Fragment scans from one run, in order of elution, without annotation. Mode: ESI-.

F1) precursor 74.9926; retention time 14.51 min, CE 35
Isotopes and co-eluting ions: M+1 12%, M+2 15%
-----
74.993:100.0
-----

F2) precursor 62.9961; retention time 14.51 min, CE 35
-----
62.996:100.0
60.992:0.6
-----

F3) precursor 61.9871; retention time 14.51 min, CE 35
-----
61.987:100.0
61.995:29.7
60.992:0.5
-----

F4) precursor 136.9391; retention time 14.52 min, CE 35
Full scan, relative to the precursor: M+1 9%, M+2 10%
-----
136.939:100.0
136.979:2.2
137.035:0.9
-----

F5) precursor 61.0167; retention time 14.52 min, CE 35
-----
60.992:100.0
-----

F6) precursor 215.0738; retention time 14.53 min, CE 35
-----
215.074:100.0
66.965:21.6
149.116:12.7
148.961:11.6
65.957:11.4
147.100:9.5
128.985:4.7
144.008:4.4
144.000:4.2
174.941:3.6
93.053:3.6
142.996:2.9
132.983:2.3
159.011:2.3
138.039:2.1
92.049:2.0
192.951:1.7
74.993:1.7
-----

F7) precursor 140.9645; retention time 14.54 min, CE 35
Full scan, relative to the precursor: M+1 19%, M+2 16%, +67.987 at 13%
-----
74.993:100.0
63.961:5.4
140.965:2.1
-----

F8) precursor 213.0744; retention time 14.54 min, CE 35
-----
213.078:100.0
64.969:21.4
149.116:11.7
63.961:10.6
147.100:7.3
142.004:4.9
93.053:3.7
141.001:3.4
92.049:2.8
136.043:2.5
156.012:1.8
157.015:1.8
148.112:1.7
126.988:1.6
65.969:1.5
137.046:1.3
146.097:0.8
66.965:0.7
-----

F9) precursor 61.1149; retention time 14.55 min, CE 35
-----
60.992:100.0
-----

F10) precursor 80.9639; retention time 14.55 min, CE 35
-----
80.964:100.0
65.013:14.8
64.018:4.7
78.958:1.4
-----

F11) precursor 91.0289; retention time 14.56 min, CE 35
-----
74.990:100.0
91.029:99.5
50.002:26.0
59.966:7.5
66.083:6.0
75.077:5.4
-----

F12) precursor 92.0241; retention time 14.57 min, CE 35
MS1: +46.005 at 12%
-----
65.013:100.0
92.024:61.1
50.002:6.8
75.989:3.9
62.894:2.5
-----

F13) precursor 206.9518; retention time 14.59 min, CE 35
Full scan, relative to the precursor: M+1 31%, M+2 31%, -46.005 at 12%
-----
206.952:100.0
132.983:7.0
78.958:1.0
74.993:1.0
152.970:0.9
126.904:0.7
-----

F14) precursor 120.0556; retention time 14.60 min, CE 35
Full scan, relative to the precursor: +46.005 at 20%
-----
120.056:100.0
94.992:3.5
79.029:3.2
65.013:2.6
-----

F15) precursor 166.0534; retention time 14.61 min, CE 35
-----
166.054:100.0
79.956:52.7
94.980:13.9
74.993:3.6
124.051:3.2
80.964:3.2
82.040:2.4
74.102:1.3
-----

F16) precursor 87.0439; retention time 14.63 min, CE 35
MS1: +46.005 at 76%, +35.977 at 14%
-----
87.044:100.0
81.055:3.4
52.371:3.2
58.543:3.1
81.216:3.0
61.339:2.9
52.229:2.6
-----

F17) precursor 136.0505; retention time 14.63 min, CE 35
-----
136.051:100.0
96.032:36.4
118.040:27.4
67.029:22.9
109.040:22.1
106.040:22.1
65.013:20.7
76.990:17.2
95.024:14.3
63.961:13.9
133.984:12.4
64.969:12.1
81.111:11.5
55.964:9.7
94.040:9.5
-----

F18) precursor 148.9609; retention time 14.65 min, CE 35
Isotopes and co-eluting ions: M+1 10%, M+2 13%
-----
148.961:100.0
74.993:57.2
75.993:1.3
-----

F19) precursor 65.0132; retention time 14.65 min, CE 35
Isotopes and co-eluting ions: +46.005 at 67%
-----
65.013:100.0
64.006:2.6
64.969:0.6
-----

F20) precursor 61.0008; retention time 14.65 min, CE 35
-----
60.992:100.0
-----

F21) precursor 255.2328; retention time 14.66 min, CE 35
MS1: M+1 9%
-----
255.233:100.0
74.993:2.1
228.933:1.7
207.948:1.4
250.940:1.4
241.923:1.3
228.944:0.8
222.183:0.8
215.943:0.8
222.195:0.7
241.935:0.7
242.922:0.7
224.960:0.7
229.932:0.7
194.959:0.6
-----

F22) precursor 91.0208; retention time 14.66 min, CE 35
-----
74.990:100.0
50.002:25.9
91.021:16.3
59.966:10.4
77.970:6.7
-----

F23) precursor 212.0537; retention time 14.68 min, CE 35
-----
64.969:100.0
148.112:62.6
63.961:50.3
141.001:42.4
146.097:40.6
92.049:29.8
136.043:22.5
156.012:20.1
134.027:5.2
93.033:4.7
-----

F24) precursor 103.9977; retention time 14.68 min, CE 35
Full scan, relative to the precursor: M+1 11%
-----
60.008:100.0
65.409:28.1
65.705:27.6
85.323:26.3
72.289:25.8
77.867:25.7
80.440:25.5
80.865:25.0
57.592:23.2
51.246:23.1
-----

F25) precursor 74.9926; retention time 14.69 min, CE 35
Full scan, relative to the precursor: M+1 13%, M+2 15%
-----
74.993:100.0
-----

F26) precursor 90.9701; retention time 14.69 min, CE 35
-----
90.970:100.0
74.990:11.0
50.002:3.2
72.021:1.1
75.069:0.9
68.988:0.9
80.879:0.8
-----

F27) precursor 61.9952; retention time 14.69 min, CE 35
-----
61.987:100.0
61.995:30.1
60.992:0.5
-----

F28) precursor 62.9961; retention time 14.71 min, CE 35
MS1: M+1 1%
-----
62.996:100.0
60.992:0.6
-----

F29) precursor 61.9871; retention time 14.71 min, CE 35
-----
61.987:100.0
61.995:30.8
-----

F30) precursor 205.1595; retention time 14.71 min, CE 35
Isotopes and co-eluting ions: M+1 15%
-----
205.159:100.0
74.993:1.5
189.128:0.7
177.148:0.6
-----

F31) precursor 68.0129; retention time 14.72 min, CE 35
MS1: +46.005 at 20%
-----
68.013:100.0
50.002:32.1
65.997:1.6
56.045:0.7
-----

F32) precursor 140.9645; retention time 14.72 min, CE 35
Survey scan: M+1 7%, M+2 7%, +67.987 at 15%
-----
74.993:100.0
63.961:4.3
-----

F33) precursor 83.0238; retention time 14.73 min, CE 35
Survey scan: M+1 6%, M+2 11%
-----
83.024:100.0
65.013:1.0
71.039:0.7
-----

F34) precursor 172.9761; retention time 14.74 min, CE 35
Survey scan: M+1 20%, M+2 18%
-----
132.983:100.0
172.976:85.1
74.993:51.3
90.970:14.6
154.947:12.6
132.056:8.2
154.959:7.4
146.035:6.0
119.024:5.2
65.013:4.7
133.984:3.9
91.029:3.3
146.071:2.9
106.040:2.3
131.035:2.2
149.962:2.1
105.045:2.0
-----

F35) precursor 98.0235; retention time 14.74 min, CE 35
-----
98.024:100.0
70.029:4.1
83.083:2.6
-----

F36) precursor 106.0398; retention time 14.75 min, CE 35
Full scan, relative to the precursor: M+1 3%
-----
106.040:100.0
65.013:13.8
64.018:9.3
59.995:1.2
103.919:0.6
82.086:0.5
-----

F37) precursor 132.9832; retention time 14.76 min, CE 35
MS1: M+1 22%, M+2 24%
-----
132.983:100.0
74.993:8.1
93.000:1.2
91.029:0.9
65.013:0.8
-----

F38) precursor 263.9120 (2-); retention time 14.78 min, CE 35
-----
224.943:100.0
237.932:82.1
250.923:64.4
215.937:56.3
134.046:40.0
251.423:39.6
238.432:36.4
259.928:35.3
202.947:31.2
263.912:29.6
225.443:26.5
228.927:23.0
250.911:21.3
278.872:19.8
216.438:19.7
259.428:14.7
222.200:13.4
250.410:12.9
-----

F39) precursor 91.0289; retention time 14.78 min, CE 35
-----
91.029:100.0
74.990:95.2
50.002:19.2
59.966:7.5
72.950:6.1
64.018:5.9
-----

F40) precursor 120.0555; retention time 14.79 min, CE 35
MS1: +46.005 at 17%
-----
120.056:100.0
79.029:3.2
61.987:2.8
94.992:2.7
79.956:2.5
65.997:2.4
65.013:2.3
74.973:1.9
82.047:1.7
71.925:1.7
-----

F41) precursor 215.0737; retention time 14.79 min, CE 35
-----
215.074:100.0
66.965:21.2
148.961:16.2
149.116:13.2
65.957:12.3
147.100:7.8
144.000:6.1
174.941:4.5
144.008:4.1
142.996:3.4
93.053:3.1
132.983:2.9
192.951:2.9
92.049:2.7
128.985:2.5
74.993:2.3
138.039:2.3
159.011:2.0
-----

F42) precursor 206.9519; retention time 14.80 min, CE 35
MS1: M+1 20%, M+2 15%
-----
206.952:100.0
132.983:7.0
152.971:2.2
74.993:0.9
188.942:0.6
126.904:0.5
-----

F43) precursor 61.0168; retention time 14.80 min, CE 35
-----
60.992:100.0
-----

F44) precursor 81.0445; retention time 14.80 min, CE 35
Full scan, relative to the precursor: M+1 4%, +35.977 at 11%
-----
81.045:100.0
65.013:20.6
64.018:4.8
69.044:0.9
-----

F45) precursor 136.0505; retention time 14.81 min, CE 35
-----
136.051:100.0
76.990:51.2
133.984:36.6
106.040:34.8
96.032:27.2
109.040:26.0
108.056:25.4
95.024:23.9
66.043:23.1
74.873:21.0
-----

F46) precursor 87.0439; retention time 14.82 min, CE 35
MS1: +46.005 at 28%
-----
87.044:100.0
60.020:2.6
51.004:2.5
-----

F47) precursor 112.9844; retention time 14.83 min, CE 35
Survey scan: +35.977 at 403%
-----
68.995:100.0
112.984:4.1
71.024:3.1
-----

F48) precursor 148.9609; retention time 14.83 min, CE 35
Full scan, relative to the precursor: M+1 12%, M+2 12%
-----
148.961:100.0
74.993:57.3
75.993:1.4
106.040:1.4
90.970:1.3
-----

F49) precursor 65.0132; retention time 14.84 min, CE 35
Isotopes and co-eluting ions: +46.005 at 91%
-----
65.013:100.0
64.006:2.8
64.969:1.1
63.961:0.6
-----

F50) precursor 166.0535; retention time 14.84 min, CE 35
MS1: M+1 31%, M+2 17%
-----
166.054:100.0
79.956:55.4
94.980:27.8
80.964:3.6
74.993:3.0
124.050:2.7
97.040:1.7
90.009:1.4
82.040:1.3
81.045:1.2
-----

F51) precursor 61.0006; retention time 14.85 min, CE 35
-----
60.992:100.0
-----

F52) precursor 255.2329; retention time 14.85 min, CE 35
-----
255.233:100.0
241.923:2.9
217.959:2.1
74.993:1.8
207.948:1.7
228.933:1.4
250.939:1.2
229.944:1.1
241.935:1.0
228.944:0.9
172.976:0.7
215.954:0.6
242.935:0.6
224.959:0.5
241.911:0.5
215.944:0.5
-----

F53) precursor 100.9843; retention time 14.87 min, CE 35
-----
74.993:100.0
56.995:60.3
58.029:46.4
60.992:29.0
57.033:20.2
97.912:11.7
78.072:11.0
60.959:10.9
95.903:10.4
-----

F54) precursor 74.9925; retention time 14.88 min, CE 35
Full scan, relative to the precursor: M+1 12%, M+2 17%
-----
74.993:100.0
-----

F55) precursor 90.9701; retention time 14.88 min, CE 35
-----
90.970:100.0
74.990:11.0
50.002:1.2
59.966:0.9
69.086:0.7
57.950:0.7
69.014:0.7
-----

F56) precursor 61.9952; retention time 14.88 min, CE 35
-----
61.987:100.0
61.995:30.9
-----

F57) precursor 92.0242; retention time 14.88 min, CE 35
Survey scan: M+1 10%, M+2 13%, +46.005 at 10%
-----
65.013:100.0
92.024:64.7
50.002:5.5
51.006:2.9
75.989:2.6
-----

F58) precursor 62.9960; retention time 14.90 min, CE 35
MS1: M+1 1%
-----
62.996:100.0
-----

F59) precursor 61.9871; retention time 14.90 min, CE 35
-----
61.987:100.0
61.995:31.6
60.992:0.5
-----

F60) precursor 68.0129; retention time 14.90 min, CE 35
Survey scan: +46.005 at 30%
-----
68.013:100.0
50.002:37.9
65.997:2.6
63.033:0.9
-----

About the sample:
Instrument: Q Exactive
Run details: method: HILIC negative mode DDA; run type: standard; material: standard mix of compounds in water; sample source: Standards; chromatography: HILIC; SeQuant ZIC- pHILIC (150 x 2.1mm,5um)
Study: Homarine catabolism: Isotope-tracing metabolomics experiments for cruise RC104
